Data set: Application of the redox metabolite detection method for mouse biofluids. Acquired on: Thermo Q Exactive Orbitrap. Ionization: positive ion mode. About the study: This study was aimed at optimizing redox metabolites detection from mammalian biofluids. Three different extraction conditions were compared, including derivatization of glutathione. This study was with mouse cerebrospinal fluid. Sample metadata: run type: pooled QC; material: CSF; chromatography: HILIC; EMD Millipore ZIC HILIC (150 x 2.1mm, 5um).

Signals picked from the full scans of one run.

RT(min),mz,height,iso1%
18.05,274.944,9.2e4,-
18.05,139.018,8.5e4,-
18.05,100.024,3.6e4,-
18.05,133.101,2.1e4,-
18.05,136.112,2.1e4,-
18.05,168.150,2.1e4,-
18.05,182.009,1.7e4,-
18.08,352.921,3.1e4,-
18.08,760.218,2.2e4,-
18.10,418.893,2.5e4,-
18.10,234.134,2.3e4,-
18.10,91.054,2.2e4,-
18.10,300.897,2.1e4,-
18.10,202.144,1.8e4,-
18.13,273.960,1.1e5,-
18.13,115.112,3.0e4,-
18.13,244.190,2.4e4,-
18.13,392.287,2.4e4,-
18.13,526.431,2.3e4,-
18.13,414.006,1.9e4,-
18.16,98.984,5.4e4,-
18.16,143.082,2.2e4,-
18.16,174.112,2.1e4,-
18.18,174.001,6.4e4,-
18.18,185.154,2.6e4,-
18.18,164.136,2.1e4,-
18.18,254.994,2.0e4,-
18.21,220.919,1.8e4,-
18.23,102.013,4.1e4,-
18.23,221.074,2.0e4,-
18.26,140.107,2.7e4,-
18.26,235.154,2.7e4,-
18.26,125.038,2.3e4,-
18.26,180.003,2.2e4,-
18.26,123.092,2.0e4,-
18.26,254.175,1.9e4,-
18.26,268.190,1.8e4,-
18.26,163.112,1.7e4,-
18.28,120.024,7.0e4,-
18.28,208.133,2.3e4,-
18.28,251.046,2.2e4,-
18.28,438.378,2.2e4,-
18.28,166.134,1.8e4,-
18.31,156.150,4.1e4,-
18.31,332.331,2.7e4,-
18.31,359.922,2.4e4,-
18.31,124.041,2.1e4,-
18.31,89.071,2.0e4,-
18.31,164.107,2.0e4,-
18.31,137.096,1.9e4,-
18.33,74.080,2.2e4,-
18.33,136.076,2.1e4,-
18.33,87.044,2.0e4,-
18.33,124.076,2.0e4,-
18.36,139.018,8.1e4,-
18.36,191.128,3.2e4,-
18.36,251.978,3.1e4,-
18.36,159.100,2.8e4,-
18.36,147.076,2.1e4,-
18.36,148.025,2.1e4,-
18.36,184.133,1.9e4,-
18.36,138.066,1.8e4,-
18.38,350.326,1.9e4,-
18.38,326.146,1.9e4,-
18.38,230.140,1.9e4,-
18.38,300.897,1.8e4,-
18.41,126.055,3.1e4,-
18.41,260.912,2.1e4,-
18.41,137.071,2.0e4,-
18.41,526.431,1.9e4,-
18.41,99.055,1.7e4,-
18.43,106.086,3.2e4,-
18.43,155.990,2.6e4,-
18.43,157.086,2.3e4,-
18.43,279.180,2.2e4,-
18.43,152.082,1.7e4,-
18.46,129.102,3.3e4,-
18.46,200.201,2.5e4,-
18.46,101.107,2.4e4,-
18.46,346.031,2.0e4,-
18.46,189.122,1.7e4,-
18.48,193.122,2.2e4,-
18.48,165.113,2.1e4,-
18.51,119.040,7.2e4,-
18.51,211.200,3.7e4,-
18.51,278.268,2.7e4,-
18.51,111.117,2.7e4,-
18.51,179.128,2.7e4,-
18.51,136.112,2.2e4,-
18.51,285.200,2.1e4,-
18.51,414.006,1.9e4,-
18.51,137.046,1.9e4,-
18.53,118.123,2.3e4,-
18.53,444.331,2.1e4,-
18.53,164.136,2.0e4,-
18.53,376.900,2.0e4,-
18.53,208.181,2.0e4,-
18.53,284.149,1.9e4,-
18.53,137.107,1.7e4,-
18.53,89.107,1.7e4,-
